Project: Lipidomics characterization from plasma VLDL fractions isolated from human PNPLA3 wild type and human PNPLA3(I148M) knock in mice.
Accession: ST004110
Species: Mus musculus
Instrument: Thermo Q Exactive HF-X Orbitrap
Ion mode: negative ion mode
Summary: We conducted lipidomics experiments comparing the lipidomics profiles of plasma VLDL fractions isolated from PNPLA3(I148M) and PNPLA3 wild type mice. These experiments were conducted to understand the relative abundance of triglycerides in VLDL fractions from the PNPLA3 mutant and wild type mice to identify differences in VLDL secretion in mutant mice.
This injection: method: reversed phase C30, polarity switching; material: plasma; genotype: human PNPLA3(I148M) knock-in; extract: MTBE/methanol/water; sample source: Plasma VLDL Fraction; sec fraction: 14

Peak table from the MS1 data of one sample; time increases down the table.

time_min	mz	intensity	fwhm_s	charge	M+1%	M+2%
0.10	622.861	5.0e4	6	-	-	-
0.15	552.942	3.7e4	12	-	-	-
0.16	232.932	4.5e4	6	-	-	-
0.16	486.952	3.6e4	6	-	-	-
0.20	201.099	3.9e4	12	-	-	-
0.21	229.008	7.9e4	13	-	-	-
0.23	229.998	5.3e4	11	-	-	-
0.24	303.914	6.8e4	5	-	-	-
0.24	217.865	4.5e4	8	-	-	-
0.26	247.105	5.1e4	6	-	-	-
0.27	466.945	5.2e4	23	-	-	-
0.27	346.860	5.0e4	7	-	-	-
0.29	536.864	6.4e4	14	-	-	-
0.30	224.854	9.0e4	19	-	-	-
0.30	249.116	6.1e4	11	-	-	-
0.30	249.964	4.8e4	11	-	-	-
0.33	249.014	5.2e4	12	-	-	-
0.35	514.894	4.7e4	13	-	-	-
0.36	552.943	5.2e4	7	-	-	-
0.41	209.926	2.1e5	5	-	-	-
0.41	362.876	1.9e5	4	-	-	-
0.41	205.839	1.6e5	4	-	-	-
0.41	250.981	1.5e5	4	-	-	-
0.41	210.884	1.5e5	8	-	-	-
0.41	212.882	1.3e5	30	-	-	-
0.41	224.850	9.3e4	31	-	-	-
0.41	239.903	7.4e4	14	-	-	-
0.41	202.918	5.1e4	16	-	-	-
0.42	204.956	5.9e4	41	-	-	-
0.42	227.907	4.8e4	51	-	-	-
0.45	249.117	5.6e4	20	-	-	-
0.45	550.945	4.6e4	22	-	-	-
0.45	371.119	3.6e4	13	-	-	-
0.48	536.929	6.9e4	52	-	-	-
0.50	249.002	1.8e5	5	-	-	-
0.50	618.868	5.1e4	38	-	-	-
0.50	223.797	3.6e4	4	-	-	-
0.51	576.882	3.6e4	8	-	-	-
0.53	301.525	4.3e4	10	-	-	-
0.54	249.006	2.0e5	38	-	-	-
0.56	610.843	3.8e4	14	-	-	-
0.57	265.072	5.4e4	42	-	-	-
0.57	249.964	5.0e4	13	-	-	-
0.59	334.027	3.8e4	14	-	-	-
0.60	248.945	1.8e5	22	-	-	-
0.60	371.876	3.7e4	6	-	-	-
0.63	586.903	1.1e5	38	-	-	-
0.63	486.952	4.9e4	5	-	-	-
0.65	248.937	9.5e4	14	-	-	-
0.65	222.898	7.5e4	30	-	-	-
0.65	550.945	5.5e4	15	-	-	-
0.65	231.048	4.8e4	22	-	-	-
0.65	304.914	4.5e4	8	-	-	-
0.65	392.820	4.4e4	6	-	-	-
0.66	329.108	1.1e5	33	-	-	-
0.66	297.985	5.8e4	36	-	-	-
0.66	492.856	4.4e4	24	-	-	-
0.68	331.973	5.0e4	12	-	-	-
0.68	247.106	5.0e4	24	-	-	-
0.68	253.083	3.8e4	7	-	-	-
0.69	239.067	4.9e4	10	-	-	-
0.69	550.880	4.3e4	12	-	-	-
0.71	249.964	4.6e4	11	-	-	-
0.72	384.936	7.5e4	10	-	-	-
0.72	346.997	4.1e4	12	-	-	-
0.74	568.893	5.9e4	36	-	-	-
0.74	466.945	5.7e4	12	-	-	-
0.74	221.801	4.6e4	15	-	-	-
0.75	212.965	4.9e4	33	-	-	-
0.77	248.949	1.6e5	55	-	-	-
0.78	339.905	8.8e4	38	-	-	-
0.78	622.861	7.5e4	31	-	-	-
0.78	343.995	5.3e4	14	-	-	-
0.80	334.026	3.9e4	8	-	-	-
0.81	227.028	7.3e4	22	-	-	-
0.83	347.876	4.4e4	13	-	-	-
0.84	357.905	4.7e4	22	-	-	-
0.84	514.922	4.2e4	8	-	-	-
0.86	371.876	4.5e4	10	-	-	-
0.86	201.099	4.2e4	9	-	-	-
0.86	304.915	4.1e4	5	-	-	-
0.87	369.878	7.5e4	36	-	-	-
0.87	248.827	4.7e4	7	-	-	-
0.87	550.881	4.7e4	12	-	-	-
0.89	249.116	6.0e4	10	-	-	-
0.92	331.973	4.9e4	9	-	-	-
0.93	337.906	1.8e5	33	-	-	-
0.93	620.865	8.4e4	50	-	-	-
0.93	540.858	7.1e4	8	-	-	-
0.95	247.796	5.7e4	18	-	-	-
0.96	409.109	1.0e5	7	-	-	-
0.98	283.856	1.6e5	7	-	-	-
0.98	210.834	1.3e5	4	-	-	-
0.98	285.853	1.1e5	5	-	-	-
0.98	248.830	8.0e4	103	-	-	-
0.99	224.847	1.7e5	6	-	-	-
0.99	213.873	1.5e5	5	-	-	-
1.01	307.898	2.1e5	5	-	-	-
1.01	349.945	2.0e5	4	-	-	-
1.01	269.844	1.7e5	5	-	-	-
1.01	224.844	1.3e5	21	-	-	-
1.01	240.929	1.3e5	3	-	-	-
1.01	218.965	1.1e5	5	-	-	-
1.01	228.903	9.7e4	4	-	-	-
1.01	230.900	9.6e4	5	-	-	-
1.01	298.888	8.3e4	4	-	-	-
1.01	486.952	7.5e4	6	-	-	-
1.01	278.830	7.4e4	5	-	-	-
1.01	456.898	5.5e4	34	-	-	-
1.02	316.949	2.1e5	7	-	-	-
1.02	220.878	9.2e4	4	-	-	-
1.02	364.878	8.7e4	11	-	-	-
1.02	249.118	7.7e4	28	-	-	-
1.02	458.895	6.8e4	24	-	-	-
1.02	262.989	6.3e4	33	-	-	-
1.04	249.002	1.7e5	17	-	-	-
1.04	496.868	1.5e5	15	-	-	-
1.04	528.832	1.4e5	13	-	-	-
1.04	458.913	1.3e5	16	-	-	-
1.04	530.830	1.1e5	17	-	-	-
1.04	474.927	9.2e4	9	-	-	-
1.04	227.894	5.4e4	6	-	-	-
1.04	303.914	4.9e4	16	-	-	-
1.05	542.849	1.1e5	19	-	-	-
1.05	208.073	8.8e4	20	-	-	-
1.05	544.846	8.5e4	17	-	-	-
1.05	526.835	7.6e4	16	-	-	-
1.05	490.824	7.0e4	7	-	-	-
1.05	442.895	7.0e4	10	-	-	-
1.05	226.966	6.7e4	12	-	-	-
1.05	568.840	5.2e4	9	-	-	-
1.05	521.891	5.1e4	7	-	-	-
1.05	550.779	3.8e4	4	-	-	-
1.05	422.837	3.6e4	4	-	-	-
1.07	492.875	1.6e5	13	-	-	-
1.07	460.911	1.3e5	11	-	-	-
1.07	462.907	8.0e4	15	-	-	-
1.07	492.856	4.9e4	11	-	-	-
1.07	334.026	3.7e4	6	-	-	-
1.08	246.906	1.9e5	12	-	-	-
1.08	298.943	1.1e5	12	-	-	-
1.08	241.144	7.5e4	17	-	-	-
1.08	495.875	4.5e4	6	-	-	-
1.10	508.888	1.2e5	14	-	-	-
1.10	512.881	6.7e4	18	-	-	-
1.10	369.240	6.0e4	6	-	-	-
1.10	556.870	4.5e4	12	-	-	-
1.10	480.960	4.1e4	19	-	-	-
1.12	227.071	1.7e5	9	-	-	-
1.12	510.883	1.3e5	14	-	-	-
1.12	247.105	6.4e4	9	-	-	-
1.12	214.145	4.2e4	10	-	-	-
1.13	248.997	1.6e5	87	-	-	-
1.13	540.855	9.2e4	23	-	-	-
1.13	498.866	7.1e4	12	-	-	-
1.13	550.945	5.3e4	13	-	-	-
1.13	654.825	3.6e4	7	-	-	-
1.15	494.872	1.8e5	14	-	-	-
1.15	239.092	1.7e5	9	-	-	-
1.15	532.827	8.7e4	6	-	-	-
1.15	568.893	6.6e4	23	-	-	-
1.15	228.160	6.1e4	9	-	-	-
1.15	476.924	6.1e4	13	-	-	-
1.15	369.947	5.6e4	5	-	-	-
1.15	844.948	4.9e4	10	-	-	-
1.16	211.097	2.0e5	11	-	-	-
1.16	361.916	1.0e5	11	-	-	-
1.16	249.023	8.6e4	19	-	-	-
1.16	576.811	4.2e4	13	-	-	-
1.18	411.161	8.7e4	11	-	-	-
1.18	243.180	7.6e4	8	-	-	-
1.18	534.932	4.5e4	15	-	-	-
1.19	248.945	2.0e5	12	-	-	-
1.19	281.084	1.2e5	50	-	-	-
1.19	359.919	1.1e5	10	-	-	-
1.19	452.923	6.0e4	11	-	-	-
1.19	229.108	4.8e4	10	-	-	-
1.21	305.119	1.8e5	12	1	25	-
1.21	239.067	5.1e4	11	-	-	-
1.21	472.911	4.8e4	15	-	-	-
1.22	265.071	1.1e5	38	-	-	-
1.22	249.010	9.2e4	7	-	-	-
1.22	206.840	4.9e4	6	-	-	-
1.22	221.082	4.9e4	10	-	-	-
1.22	333.114	4.7e4	8	-	-	-
1.24	447.135	1.9e5	10	1	24	-
1.24	224.841	1.1e5	16	-	-	-
1.24	362.876	7.5e4	46	-	-	-
1.24	209.154	6.4e4	11	-	-	-
1.24	258.135	4.9e4	9	-	-	-
1.24	208.049	4.3e4	10	-	-	-
1.25	213.056	1.7e5	9	-	-	-
1.25	295.155	9.2e4	12	-	-	-
1.25	224.803	7.6e4	31	-	-	-
1.25	212.979	6.5e4	26	-	-	-
1.25	249.964	5.1e4	9	-	-	-
1.25	253.082	4.8e4	16	-	-	-
1.25	523.102	4.7e4	8	-	-	-
1.25	229.144	3.8e4	6	-	-	-
1.27	249.002	1.9e5	16	-	-	-
1.27	275.824	1.7e5	9	-	-	-
1.27	253.145	1.2e5	10	-	-	-
1.27	236.929	8.2e4	10	-	-	-
1.29	448.042	1.7e5	8	-	-	-
1.29	322.971	7.9e4	8	-	-	-
1.30	201.113	1.4e5	8	-	-	-
1.30	324.968	6.5e4	10	-	-	-
1.32	248.949	1.5e5	16	-	-	-
1.32	212.965	4.2e4	4	-	-	-
1.32	247.105	4.1e4	9	-	-	-
1.33	582.909	3.7e4	10	-	-	-
1.35	247.796	5.8e4	39	-	-	-
1.35	250.159	5.7e4	20	-	-	-
1.35	237.076	4.6e4	7	-	-	-
1.36	251.092	7.4e4	24	-	-	-
1.38	333.077	1.0e5	8	-	-	-
1.38	221.800	9.7e4	51	-	-	-
1.38	225.796	6.6e4	45	-	-	-
1.38	297.985	3.9e4	14	-	-	-
1.39	246.853	5.3e4	21	-	-	-
1.39	249.964	5.2e4	14	-	-	-
1.41	236.106	1.0e5	12	-	-	-
1.42	215.051	9.0e4	9	-	-	-
1.42	221.154	6.3e4	10	-	-	-
1.42	550.945	5.3e4	21	-	-	-
1.42	346.997	4.4e4	8	-	-	-
1.44	317.082	9.2e4	9	-	-	-
1.44	349.873	7.1e4	29	-	-	-
1.44	458.895	5.2e4	15	-	-	-
1.44	241.144	4.4e4	10	-	-	-
1.45	523.102	1.9e5	8	1	27	-
1.45	235.170	8.6e4	8	-	-	-
1.45	431.184	6.0e4	6	-	-	-
1.47	226.801	4.5e4	36	-	-	-
1.47	200.919	3.7e4	12	-	-	-
1.48	242.083	9.5e4	6	-	-	-
1.48	455.114	7.9e4	7	-	-	-
1.51	249.009	9.6e4	9	-	-	-
1.51	394.297	6.3e4	12	-	-	-
1.53	250.981	5.3e4	33	-	-	-
1.53	331.973	5.3e4	21	-	-	-
1.53	316.961	4.9e4	18	-	-	-
1.54	249.003	1.8e5	16	-	-	-
1.54	204.957	6.3e4	34	-	-	-
1.54	348.883	5.2e4	23	-	-	-
1.56	223.798	1.1e5	25	-	-	-
1.56	347.876	8.8e4	38	-	-	-
1.57	514.922	5.9e4	17	-	-	-
1.59	248.932	6.5e4	14	-	-	-
1.60	293.140	7.1e4	9	-	-	-
1.60	514.894	4.5e4	4	-	-	-
1.63	265.148	1.3e5	12	-	-	-
1.63	239.067	5.5e4	26	-	-	-
1.65	568.893	6.9e4	14	-	-	-
1.66	542.853	3.6e4	6	-	-	-
1.68	312.043	7.2e4	12	-	-	-
1.68	343.995	4.2e4	20	-	-	-
1.69	289.088	1.0e5	9	-	-	-
1.69	226.966	5.6e4	44	-	-	-
1.72	249.002	1.9e5	7	-	-	-
1.72	249.051	1.8e5	6	-	-	-
1.74	248.941	2.0e5	5	-	-	-
1.74	642.808	4.5e4	8	-	-	-
1.75	304.914	6.7e4	21	-	-	-
1.75	250.159	4.5e4	16	-	-	-
1.77	256.955	1.2e5	199	-	-	-
1.77	249.964	5.0e4	23	-	-	-
1.77	582.882	4.1e4	8	-	-	-
1.78	456.898	5.3e4	12	-	-	-
1.80	248.928	5.9e4	7	-	-	-
1.80	294.954	3.7e4	9	-	-	-
1.83	249.008	1.5e5	12	-	-	-
1.83	233.154	5.4e4	11	-	-	-
1.83	248.730	5.1e4	7	-	-	-
1.83	508.893	4.2e4	15	-	-	-
1.84	514.894	3.8e4	12	-	-	-
1.86	411.104	6.8e4	4	-	-	-
1.87	610.842	4.1e4	8	-	-	-
1.90	654.825	6.4e4	26	-	-	-
1.90	312.920	5.3e4	50	-	-	-
1.90	230.041	4.3e4	5	-	-	-
1.93	446.906	7.8e4	8	-	-	-
1.93	247.105	6.8e4	48	-	-	-
1.93	331.973	5.3e4	29	-	-	-
1.94	346.997	5.7e4	47	-	-	-
1.96	844.948	4.3e4	12	-	-	-
1.97	212.882	1.5e5	24	-	-	-
1.97	448.043	5.7e4	16	-	-	-
1.97	237.931	4.6e4	7	-	-	-
1.99	349.874	6.8e4	16	-	-	-
2.00	249.002	2.0e5	11	-	-	-
2.00	224.895	5.0e4	40	-	-	-
2.02	576.882	4.6e4	10	-	-	-
2.02	494.853	3.7e4	8	-	-	-
2.04	346.145	1.6e5	11	-	-	-
2.04	433.181	1.3e5	13	-	-	-
2.04	312.172	1.0e5	16	-	-	-
2.04	297.985	4.7e4	10	-	-	-
2.05	204.956	6.0e4	46	-	-	-
2.07	224.840	1.0e5	45	-	-	-
2.07	283.192	7.4e4	11	-	-	-
2.07	248.827	6.4e4	12	-	-	-
2.07	239.067	6.4e4	6	-	-	-
2.07	262.990	6.3e4	5	-	-	-
2.07	249.014	4.0e4	12	-	-	-
2.08	316.961	4.2e4	12	-	-	-
2.10	304.914	6.5e4	11	-	-	-
2.10	610.842	5.3e4	13	-	-	-
2.10	573.891	5.2e4	10	-	-	-
2.10	492.856	4.7e4	15	-	-	-
2.11	249.119	7.0e4	66	-	-	-
2.11	316.147	5.9e4	8	-	-	-
2.11	421.227	5.8e4	15	-	-	-
2.11	508.894	4.8e4	14	-	-	-
2.11	540.924	4.0e4	5	-	-	-
2.11	253.082	3.9e4	9	-	-	-
2.13	224.836	6.2e4	4	-	-	-
2.14	250.159	7.0e4	8	-	-	-
2.14	247.796	5.7e4	8	-	-	-
2.14	434.184	4.2e4	9	-	-	-
2.17	248.949	2.0e5	24	-	-	-
2.19	249.964	5.0e4	16	-	-	-
2.19	335.892	4.2e4	19	-	-	-
2.21	262.990	5.8e4	6	-	-	-
2.22	422.328	8.9e4	12	-	-	-
2.22	640.810	4.2e4	8	-	-	-
2.24	405.187	1.1e5	11	-	-	-
2.24	356.888	5.3e4	26	-	-	-
2.24	460.892	3.9e4	7	-	-	-
2.25	230.041	4.8e4	16	-	-	-
2.25	348.883	4.1e4	12	-	-	-
2.27	456.898	5.1e4	19	-	-	-
2.27	514.894	4.6e4	19	-	-	-
2.27	224.895	4.4e4	12	-	-	-
2.27	602.854	4.2e4	13	-	-	-
2.28	208.073	6.3e4	73	-	-	-
2.28	371.876	5.8e4	59	-	-	-
2.28	346.882	5.7e4	7	-	-	-
2.28	251.092	4.7e4	6	-	-	-
2.28	301.525	4.4e4	17	-	-	-
2.30	248.936	8.9e4	14	-	-	-
2.31	272.051	4.6e4	6	-	-	-
2.33	249.116	5.1e4	11	-	-	-
2.34	492.856	5.4e4	15	-	-	-
2.36	369.878	1.4e5	121	-	-	-
2.36	253.145	4.1e4	6	-	-	-
2.37	844.948	7.2e4	22	-	-	-
2.37	380.931	6.7e4	36	-	-	-
2.37	486.952	5.3e4	29	-	-	-
2.37	390.822	4.1e4	26	-	-	-
2.39	652.828	5.2e4	11	-	-	-
2.40	227.028	7.6e4	89	-	-	-
2.40	624.859	6.0e4	36	-	-	-
2.42	248.997	1.8e5	61	-	-	-
2.42	316.961	4.7e4	28	-	-	-
2.43	576.882	4.9e4	6	-	-	-
2.45	249.964	4.7e4	17	-	-	-
2.46	658.820	6.4e4	8	-	-	-
2.46	610.842	5.6e4	22	-	-	-
2.49	590.898	4.7e4	10	-	-	-
2.51	485.140	9.4e4	11	-	-	-
2.51	249.964	6.1e4	11	-	-	-
2.51	230.042	4.6e4	7	-	-	-
2.52	362.876	1.9e5	4	-	-	-
2.52	225.908	1.8e5	4	-	-	-
2.52	250.981	1.7e5	6	-	-	-
2.52	272.899	9.1e4	24	-	-	-
2.52	222.898	8.0e4	13	-	-	-
2.52	226.966	7.8e4	5	-	-	-
2.52	297.153	7.0e4	16	-	-	-
2.52	304.915	6.2e4	15	-	-	-
2.52	249.214	6.1e4	8	-	-	-
2.52	426.886	5.4e4	46	-	-	-
2.52	224.895	4.6e4	7	-	-	-
2.52	522.910	4.6e4	20	-	-	-
2.54	248.830	7.4e4	35	-	-	-
2.54	262.990	6.6e4	32	-	-	-
2.54	642.807	6.1e4	27	-	-	-
2.54	540.924	4.8e4	23	-	-	-
2.54	506.872	3.7e4	14	-	-	-
2.55	357.904	7.5e4	9	-	-	-
2.55	556.871	4.0e4	10	-	-	-
2.55	334.027	3.8e4	4	-	-	-
2.57	248.730	6.2e4	19	-	-	-
2.58	225.795	4.3e4	11	-	-	-
2.58	616.870	4.0e4	6	-	-	-
2.61	460.892	4.2e4	5	-	-	-
2.63	534.932	6.5e4	58	-	-	-
2.63	393.943	4.1e4	12	-	-	-
2.64	492.856	5.3e4	10	-	-	-
2.67	224.837	9.9e4	27	-	-	-
2.67	227.907	7.1e4	12	-	-	-
2.67	505.903	4.0e4	11	-	-	-
2.67	542.854	3.9e4	4	-	-	-
2.70	247.105	5.2e4	27	-	-	-
2.70	272.051	3.6e4	5	-	-	-
2.72	249.002	1.6e5	7	-	-	-
2.73	514.894	4.9e4	16	-	-	-
2.75	554.939	3.9e4	7	-	-	-
2.76	380.931	5.2e4	8	-	-	-
